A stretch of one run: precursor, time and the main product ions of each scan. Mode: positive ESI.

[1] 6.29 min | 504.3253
peakList <- data.frame(productMz = c(465.2583, 456.4105, 440.1171, 437.3075, 428.8298, 422.1466, 421.2199, 360.8506, 342.8696, 335.8635, 325.1543, 317.0661, 313.1729, 312.3071, 259.1102, 181.0974, 164.9958, 155.0724),
  ab = c(87, 63, 59, 55, 54, 54, 54, 66, 55, 63, 51, 51, 62, 53, 74, 58, 65, 100))

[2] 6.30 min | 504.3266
peakList <- data.frame(productMz = c(502.2741, 502.1849, 486.3618, 464.8629, 444.2135, 441.2655, 422.2156, 421.2185, 398.2305, 363.9759, 359.2082, 316.6619, 297.1812, 251.2544, 209.1054, 159.1031, 147.0040, 97.0001),
  ab = c(44, 47, 50, 48, 50, 57, 45, 100, 45, 51, 45, 44, 47, 43, 50, 42, 42, 42))

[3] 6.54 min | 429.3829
peakList <- data.frame(productMz = c(427.2727, 417.4323, 388.2027, 365.2602, 363.3761, 354.2083, 350.8864, 346.9051, 324.9851, 321.1112, 317.3740, 315.1266, 293.1635, 283.0568, 271.1476, 221.0859, 184.0066, 180.0595),
  ab = c(67, 68, 70, 98, 63, 70, 70, 80, 75, 72, 65, 67, 78, 62, 68, 77, 92, 100))

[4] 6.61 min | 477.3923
peakList <- data.frame(productMz = c(475.3086, 458.2231, 431.8515, 418.6696, 394.9332, 368.7223, 337.1588, 310.0320, 272.8907, 259.1772, 215.0876, 214.9301, 201.1562, 186.0913, 171.9675, 156.0702, 155.1020, 149.0356),
  ab = c(100, 22, 20, 27, 21, 20, 20, 20, 21, 19, 28, 20, 22, 31, 30, 19, 23, 24))

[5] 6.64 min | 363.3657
peakList <- data.frame(productMz = c(352.9810, 349.3485, 325.1252, 319.2921, 303.9992, 298.9404, 286.3117, 282.0032, 237.0079, 226.9458, 213.2177, 196.1260, 195.1214, 195.0804, 189.0212, 177.1105, 151.0961, 133.0847),
  ab = c(11, 12, 12, 20, 12, 11, 15, 12, 12, 11, 11, 13, 100, 12, 11, 32, 13, 56))

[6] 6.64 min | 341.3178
peakList <- data.frame(productMz = c(339.1537, 316.8461, 316.1380, 293.9036, 264.1412, 263.9536, 254.9048, 248.8626, 247.1201, 221.0653, 217.7812, 207.0528, 183.0980, 169.1371, 116.0676),
  ab = c(45, 45, 55, 45, 44, 65, 44, 55, 51, 42, 63, 46, 60, 67, 100))

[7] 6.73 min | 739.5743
peakList <- data.frame(productMz = c(735.5048, 673.7732, 639.4053, 632.3840, 627.3791, 626.3740, 593.6878, 518.2780, 468.9136, 465.2951, 355.2842, 352.1849, 313.9549, 306.1787, 295.1946, 279.1196, 234.1153, 228.9551),
  ab = c(18, 22, 21, 19, 26, 100, 22, 28, 22, 22, 24, 22, 19, 19, 21, 18, 18, 21))

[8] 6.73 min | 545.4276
peakList <- data.frame(productMz = c(543.3934, 543.2229, 507.5016, 501.1729, 498.4855, 487.0524, 480.8006, 478.7822, 474.2901, 416.7333, 415.2436, 414.2552, 386.2564, 378.0359, 351.8564, 325.8755, 306.2484, 288.9332),
  ab = c(40, 39, 46, 54, 100, 45, 43, 38, 44, 54, 41, 39, 54, 48, 43, 37, 38, 37))

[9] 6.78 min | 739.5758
peakList <- data.frame(productMz = c(639.4078, 628.3824, 627.3808, 626.3775, 613.3660, 612.3644, 530.3302, 529.3212, 415.2539, 397.2521, 349.1755, 347.1950, 289.1591, 288.1555, 235.1158, 234.1105, 172.1121, 168.0965),
  ab = c(8, 13, 48, 100, 6, 9, 7, 7, 6, 6, 4, 14, 4, 12, 5, 12, 6, 6))

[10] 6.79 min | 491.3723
peakList <- data.frame(productMz = c(489.3392, 489.2929, 483.8910, 453.3091, 432.2817, 406.3136, 379.1651, 366.1472, 335.0394, 329.1388, 327.9412, 298.2321, 288.9150, 258.0954, 228.0918, 227.1280, 111.0381, 111.0046),
  ab = c(30, 100, 34, 25, 27, 34, 34, 25, 24, 25, 27, 23, 25, 26, 60, 30, 23, 26))

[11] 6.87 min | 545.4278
peakList <- data.frame(productMz = c(542.3519, 529.2773, 507.4994, 502.8316, 483.8469, 481.5120, 453.1291, 445.7078, 434.2781, 413.9022, 386.3032, 379.9692, 365.1879, 340.9224, 263.1200, 158.9649, 135.0039, 123.0550),
  ab = c(72, 72, 100, 67, 75, 80, 79, 80, 79, 84, 72, 72, 75, 77, 67, 82, 67, 82))

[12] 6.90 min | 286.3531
peakList <- data.frame(productMz = c(284.3295, 284.1264, 268.1285, 253.0941, 240.9153, 238.9424, 220.9292, 208.9820, 174.1328, 168.1397, 123.9997, 107.0462, 100.9341),
  ab = c(100, 37, 36, 26, 26, 26, 74, 25, 33, 23, 33, 27, 26))

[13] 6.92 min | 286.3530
peakList <- data.frame(productMz = c(284.3300, 284.2965, 284.2536, 270.3226, 243.7218, 239.0098, 238.1890, 220.9315, 198.0548, 196.0601, 192.0623, 174.0223, 137.0955, 83.9433, 81.8702, 74.0564),
  ab = c(100, 17, 27, 30, 21, 23, 23, 24, 20, 28, 22, 22, 26, 28, 25, 23))

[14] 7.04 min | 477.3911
peakList <- data.frame(productMz = c(475.2998, 418.8601, 411.3185, 407.8908, 383.2928, 377.1870, 363.1821, 347.1492, 345.2422, 341.3814, 338.1590, 337.1695, 286.0106, 267.1346, 261.0898, 188.0617, 171.0653, 157.0809),
  ab = c(100, 15, 14, 13, 19, 14, 13, 16, 14, 17, 14, 18, 13, 18, 14, 15, 18, 13))

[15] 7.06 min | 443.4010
peakList <- data.frame(productMz = c(441.3012, 435.2032, 434.2945, 431.2225, 421.9821, 376.3079, 349.2737, 348.7458, 330.2369, 295.2115, 279.1859, 214.9210, 214.0146, 205.0044, 158.9623, 116.0510, 111.0422, 106.0681),
  ab = c(100, 45, 53, 43, 48, 41, 49, 55, 49, 46, 45, 50, 44, 44, 50, 50, 43, 44))

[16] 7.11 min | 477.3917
peakList <- data.frame(productMz = c(475.8069, 475.3116, 443.2754, 439.4080, 439.3479, 419.1755, 392.8800, 387.7725, 373.0309, 366.3117, 359.2385, 313.8674, 272.9504, 223.2133, 199.0922, 193.0790, 186.0889, 184.1015),
  ab = c(33, 100, 33, 30, 33, 41, 32, 37, 41, 40, 31, 31, 35, 34, 33, 35, 38, 38))

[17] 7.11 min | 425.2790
peakList <- data.frame(productMz = c(423.7556, 423.2623, 397.2946, 365.1909, 352.9257, 298.8791, 295.1953, 288.9203, 281.1255, 280.8953, 277.2150, 271.1483, 257.0164, 220.9303, 217.1125, 210.7900, 185.0858, 133.0941),
  ab = c(68, 70, 47, 51, 58, 47, 51, 97, 58, 68, 58, 48, 58, 100, 48, 67, 49, 54))

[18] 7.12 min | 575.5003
peakList <- data.frame(productMz = c(573.4401, 573.3581, 571.3689, 497.8382, 495.5628, 473.0091, 459.0679, 452.1564, 450.8412, 439.1619, 426.8625, 385.2879, 342.8895, 340.2328, 334.8652, 288.9135, 281.1789, 220.9385),
  ab = c(100, 73, 77, 71, 85, 88, 96, 73, 77, 75, 73, 79, 88, 92, 88, 88, 100, 79))

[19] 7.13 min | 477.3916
peakList <- data.frame(productMz = c(475.3027, 474.3432, 462.4084, 438.2491, 415.8937, 401.8816, 381.7101, 376.1982, 362.0845, 360.8737, 347.8667, 337.1599, 328.0391, 308.8667, 243.7968, 186.9233, 156.0804, 154.9413),
  ab = c(100, 53, 53, 46, 45, 42, 56, 48, 47, 43, 51, 41, 65, 48, 41, 47, 55, 44))

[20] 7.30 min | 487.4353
peakList <- data.frame(productMz = c(485.2866, 484.1709, 460.2188, 436.3419, 432.9852, 400.2664, 397.8690, 375.1702, 370.8767, 365.7853, 351.1996, 338.1903, 337.1554, 307.1685, 303.8013, 231.9551, 227.1278, 144.0367),
  ab = c(97, 64, 85, 73, 95, 71, 68, 61, 78, 100, 68, 61, 68, 66, 70, 75, 95, 71))

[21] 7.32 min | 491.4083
peakList <- data.frame(productMz = c(489.3147, 488.3477, 475.3611, 448.4978, 442.1897, 425.8546, 423.8651, 407.3489, 365.1537, 352.8911, 351.3301, 340.3053, 292.9046, 247.0981, 241.1898, 227.1248, 216.9209, 186.0830),
  ab = c(72, 77, 70, 77, 75, 83, 80, 78, 80, 73, 69, 73, 100, 73, 70, 88, 77, 75))

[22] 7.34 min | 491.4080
peakList <- data.frame(productMz = c(489.3714, 489.3122, 489.2688, 460.2959, 448.0347, 435.6648, 421.8029, 386.3505, 377.2472, 288.9267, 276.8667, 262.1010, 242.2885, 226.9390, 218.9252, 215.0847, 199.0863, 155.0673),
  ab = c(70, 77, 68, 100, 95, 95, 68, 90, 79, 90, 70, 74, 81, 72, 68, 72, 100, 93))

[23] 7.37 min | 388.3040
peakList <- data.frame(productMz = c(386.2473, 384.1704, 372.6606, 367.9581, 366.2079, 352.8687, 352.1550, 350.6739, 337.9232, 327.7751, 322.0462, 303.1599, 295.1398, 262.1722, 194.1200, 100.0839, 96.0849, 91.0550),
  ab = c(42, 40, 40, 41, 42, 36, 34, 39, 35, 36, 37, 36, 36, 100, 34, 41, 38, 41))

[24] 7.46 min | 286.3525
peakList <- data.frame(productMz = c(284.3323, 284.2957, 275.1539, 269.2960, 268.2983, 249.1169, 245.0782, 236.1415, 220.9296, 220.1754, 213.1655, 208.9299, 189.1689, 177.0916, 158.9876, 156.9814, 156.8368),
  ab = c(41, 80, 47, 42, 100, 44, 40, 44, 70, 41, 42, 32, 31, 35, 41, 36, 32))

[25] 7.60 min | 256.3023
peakList <- data.frame(productMz = c(252.9451, 239.1760, 234.0576, 227.7613, 224.9319, 203.0688, 194.0811, 185.8959, 178.9893, 173.1309, 151.9899, 145.0537, 144.8956, 144.1348, 127.1149, 116.1069, 113.1346, 90.0986),
  ab = c(71, 69, 93, 91, 82, 85, 80, 75, 75, 69, 67, 75, 100, 95, 95, 85, 87, 80))

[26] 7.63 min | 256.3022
peakList <- data.frame(productMz = c(254.2442, 245.0283, 237.1641, 232.9261, 231.0618, 221.9241, 219.2108, 214.9177, 210.8906, 201.1137, 198.1920, 189.1607, 174.9633, 174.1010, 168.9274, 121.0961, 93.0676, 73.0527),
  ab = c(61, 61, 63, 63, 82, 67, 69, 70, 73, 100, 81, 70, 64, 66, 67, 66, 84, 76))

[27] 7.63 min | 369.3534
peakList <- data.frame(productMz = c(367.2809, 351.2854, 340.1207, 339.1408, 338.1188, 326.2193, 310.1201, 309.1493, 307.8546, 297.9089, 294.3028, 294.0858, 279.7251, 223.0730, 189.0676, 186.9147, 151.0613, 142.1559),
  ab = c(20, 21, 20, 22, 100, 37, 63, 25, 25, 32, 31, 20, 21, 27, 19, 23, 20, 19))

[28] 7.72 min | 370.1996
peakList <- data.frame(productMz = c(355.1186, 339.1178, 338.1141, 328.2036, 326.1158, 311.1249, 310.1211, 308.1057, 304.8980, 267.1003, 257.3026, 235.0933, 221.0789, 204.0804, 203.0773, 198.9517, 178.0747, 154.0748),
  ab = c(11, 18, 100, 8, 10, 21, 96, 9, 10, 11, 7, 8, 8, 10, 7, 7, 8, 8))

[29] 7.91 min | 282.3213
peakList <- data.frame(productMz = c(270.1360, 265.2492, 265.1773, 258.0986, 248.2508, 247.8966, 247.2369, 220.9469, 208.9415, 207.2075, 196.9975, 178.9158, 149.1355, 135.1141, 111.1157, 97.0586, 95.0480, 50.0605),
  ab = c(40, 46, 34, 44, 55, 37, 100, 40, 40, 34, 36, 37, 35, 53, 66, 33, 33, 34))

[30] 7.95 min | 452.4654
peakList <- data.frame(productMz = c(436.3685, 435.3707, 433.8179, 431.2806, 427.7500, 413.9103, 384.8651, 383.0284, 353.2698, 339.2415, 325.9438, 288.2502, 285.2800, 235.1211, 177.1233, 143.1424, 134.0851, 133.0855),
  ab = c(24, 100, 14, 11, 11, 17, 16, 16, 11, 13, 11, 20, 15, 11, 13, 12, 11, 12))

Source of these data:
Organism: Cyanobacteria
Instrument: maXis
Preparation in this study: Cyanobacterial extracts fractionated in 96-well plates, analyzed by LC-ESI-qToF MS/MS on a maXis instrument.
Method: LC-ESI-qToF MS/MS, maXis
Study: Cyanobacteria
